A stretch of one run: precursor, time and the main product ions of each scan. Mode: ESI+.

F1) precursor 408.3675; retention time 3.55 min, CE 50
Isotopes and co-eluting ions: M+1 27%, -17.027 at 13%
strong (>30%): 74.0303 89.0592 91.0629 181.1365 271.6962 322.6882

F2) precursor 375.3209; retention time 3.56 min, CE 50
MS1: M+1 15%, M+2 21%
strong (>30%): 78.1563 119.1830 185.9145

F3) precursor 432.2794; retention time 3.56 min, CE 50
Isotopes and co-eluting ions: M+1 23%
strong (>30%): 72.5446 280.8961

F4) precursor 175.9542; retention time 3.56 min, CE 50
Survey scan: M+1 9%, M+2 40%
strong (>30%): 54.3263 67.6784 79.1360 84.3186 110.1551

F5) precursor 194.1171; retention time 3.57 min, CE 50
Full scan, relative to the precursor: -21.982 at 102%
strong (>30%): 58.0654 107.0490 135.0441 194.1172
medium (5-30%): 51.9091

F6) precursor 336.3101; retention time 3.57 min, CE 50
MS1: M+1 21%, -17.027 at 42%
strong (>30%): 54.5791 64.6412 73.5170 159.2927 167.1495 233.2995

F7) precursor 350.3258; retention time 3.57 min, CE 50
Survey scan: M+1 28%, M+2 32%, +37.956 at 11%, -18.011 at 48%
strong (>30%): 54.4050 60.4563 120.7391 129.4082 260.7365 277.7684 282.3243

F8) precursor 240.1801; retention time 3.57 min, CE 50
strong (>30%): 56.3624 56.3946 94.6624 100.9555 119.9752 169.1037

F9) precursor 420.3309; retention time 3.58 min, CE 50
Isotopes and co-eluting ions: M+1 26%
strong (>30%): 56.0623 78.5301 126.9951 171.5157 252.4159 410.7643

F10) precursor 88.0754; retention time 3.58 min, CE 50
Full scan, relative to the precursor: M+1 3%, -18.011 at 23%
strong (>30%): 70.0648 88.0755

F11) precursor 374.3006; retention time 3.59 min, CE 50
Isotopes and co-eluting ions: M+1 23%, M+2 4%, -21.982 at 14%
strong (>30%): 54.9937 59.5153 65.6673 121.4407 172.7839

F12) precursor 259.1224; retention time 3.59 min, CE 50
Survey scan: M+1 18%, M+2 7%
strong (>30%): 52.4082 68.1115 70.4001 82.6896 92.7112 125.4710 167.0732

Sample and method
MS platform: Thermo Orbitrap Exploris 240
Run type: blank
Dataset: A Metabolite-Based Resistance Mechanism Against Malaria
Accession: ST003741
